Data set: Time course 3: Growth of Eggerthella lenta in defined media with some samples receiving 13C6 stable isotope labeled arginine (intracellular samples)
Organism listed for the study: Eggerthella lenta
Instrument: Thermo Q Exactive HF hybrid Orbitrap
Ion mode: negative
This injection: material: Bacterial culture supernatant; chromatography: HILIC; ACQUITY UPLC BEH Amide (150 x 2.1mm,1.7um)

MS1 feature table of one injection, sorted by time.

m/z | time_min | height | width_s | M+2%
144.9176 | 7.47 | 4.8e4 | 14 | -
193.0700 | 7.47 | 2.2e4 | 41 | -
379.8214 | 7.47 | 2.0e4 | 25 | -
85.9466 | 7.47 | 1.1e4 | 4 | -
137.8984 | 7.47 | 1.1e4 | 11 | -
98.9209 | 7.47 | 9.4e3 | 6 | -
237.8714 | 7.48 | 2.1e4 | 14 | -
257.9138 | 7.48 | 1.8e4 | 39 | -
185.9113 | 7.48 | 1.5e4 | 20 | -
170.8709 | 7.48 | 1.3e4 | 12 | -
237.9081 | 7.48 | 8.7e3 | 8 | -
313.8368 | 7.49 | 6.5e4 | 23 | -
234.8724 | 7.49 | 1.9e4 | 25 | -
574.7608 | 7.49 | 1.4e4 | 12 | -
236.8707 | 7.49 | 1.3e4 | 14 | -
194.9571 | 7.49 | 9.1e3 | 9 | -
197.8902 | 7.49 | 8.9e3 | 6 | -
144.9174 | 7.51 | 6.1e4 | 23 | -
192.9114 | 7.51 | 4.5e4 | 43 | -
128.9286 | 7.51 | 3.2e4 | 29 | -
274.8912 | 7.51 | 3.1e4 | 24 | -
118.9327 | 7.51 | 3.0e4 | 56 | -
61.9793 | 7.51 | 2.3e4 | 18 | -
128.0092 | 7.51 | 2.1e4 | 7 | -
337.7969 | 7.51 | 1.8e4 | 35 | -
175.9087 | 7.51 | 1.5e4 | 13 | -
317.8807 | 7.51 | 1.5e4 | 14 | -
176.8953 | 7.51 | 1.5e4 | 13 | -
286.8415 | 7.51 | 9.2e3 | 6 | -
100.9296 | 7.52 | 5.2e4 | 3 | -
353.8964 | 7.52 | 4.0e4 | 17 | -
188.8878 | 7.52 | 1.9e4 | 9 | -
211.8855 | 7.52 | 1.6e4 | 9 | -
275.8879 | 7.52 | 1.5e4 | 25 | -
158.0460 | 7.52 | 1.5e4 | 16 | -
406.8471 | 7.52 | 1.3e4 | 12 | -
82.9720 | 7.52 | 1.2e4 | 26 | -
447.8093 | 7.52 | 1.2e4 | 9 | -
194.9017 | 7.52 | 1.0e4 | 9 | -
173.8288 | 7.52 | 1.0e4 | 5 | -
98.9214 | 7.52 | 9.6e3 | 9 | -
197.9094 | 7.53 | 1.3e4 | 14 | -
329.8390 | 7.53 | 1.1e4 | 27 | -
100.9141 | 7.54 | 7.1e4 | 3 | -
119.9243 | 7.54 | 2.3e4 | 38 | -
336.8592 | 7.54 | 1.5e4 | 8 | -
225.9062 | 7.54 | 1.1e4 | 12 | -
115.9256 | 7.55 | 7.5e4 | 13 | -
143.9156 | 7.55 | 7.5e4 | 39 | -
99.0089 | 7.55 | 4.9e4 | 44 | -
96.9697 | 7.55 | 4.7e4 | 38 | -
100.9383 | 7.55 | 4.7e4 | 5 | -
146.0459 | 7.55 | 4.1e4 | 21 | -
171.9106 | 7.55 | 3.3e4 | 22 | -
80.9749 | 7.55 | 2.7e4 | 37 | -
104.9539 | 7.55 | 2.4e4 | 12 | -
133.0507 | 7.55 | 2.4e4 | 29 | -
238.8703 | 7.55 | 2.2e4 | 9 | -
192.9003 | 7.55 | 1.8e4 | 10 | -
174.8872 | 7.55 | 1.7e4 | 37 | -
283.9136 | 7.55 | 1.4e4 | 27 | -
160.0615 | 7.55 | 1.3e4 | 21 | -
164.0353 | 7.55 | 1.2e4 | 21 | -
328.8105 | 7.55 | 1.0e4 | 8 | -
242.9437 | 7.55 | 8.7e3 | 6 | -
172.8303 | 7.55 | 8.5e3 | 6 | -
195.9139 | 7.56 | 2.3e4 | 26 | -
98.9720 | 7.56 | 2.1e4 | 15 | -
334.7981 | 7.56 | 1.2e4 | 10 | -
100.6487 | 7.56 | 1.0e4 | 8 | -
293.1762 | 7.56 | 9.4e3 | 13 | -
163.9289 | 7.56 | 7.9e3 | 7 | -
171.9470 | 7.58 | 4.8e4 | 13 | -
240.8710 | 7.58 | 3.0e4 | 18 | -
239.8716 | 7.58 | 1.4e4 | 13 | -
196.9033 | 7.59 | 3.8e4 | 32 | -
112.9643 | 7.59 | 1.9e4 | 4 | -
472.8343 | 7.59 | 1.2e4 | 10 | -
216.8768 | 7.59 | 1.0e4 | 5 | -
173.9307 | 7.59 | 9.7e3 | 7 | -
121.9440 | 7.59 | 9.4e3 | 5 | -
102.9569 | 7.60 | 6.0e4 | 14 | -
272.8835 | 7.60 | 3.4e4 | 6 | -
208.9349 | 7.60 | 1.6e4 | 6 | -
92.9291 | 7.60 | 9.9e3 | 5 | -
98.9491 | 7.60 | 8.6e3 | 11 | -
100.9393 | 7.61 | 3.5e4 | 7 | -
172.9579 | 7.63 | 5.3e4 | 11 | -
443.8658 | 7.63 | 3.3e4 | 11 | -
375.8783 | 7.63 | 2.8e4 | 27 | -
421.8842 | 7.63 | 2.3e4 | 13 | -
330.8994 | 7.63 | 2.1e4 | 11 | -
178.0511 | 7.63 | 1.9e4 | 26 | -
185.9160 | 7.63 | 1.2e4 | 21 | -
73.0295 | 7.65 | 5.4e4 | 37 | -
112.9992 | 7.65 | 4.2e4 | 48 | -
320.8911 | 7.65 | 3.9e4 | 11 | -
371.9013 | 7.65 | 3.9e4 | 10 | -
131.0350 | 7.65 | 3.6e4 | 19 | -
218.9636 | 7.65 | 2.2e4 | 16 | -
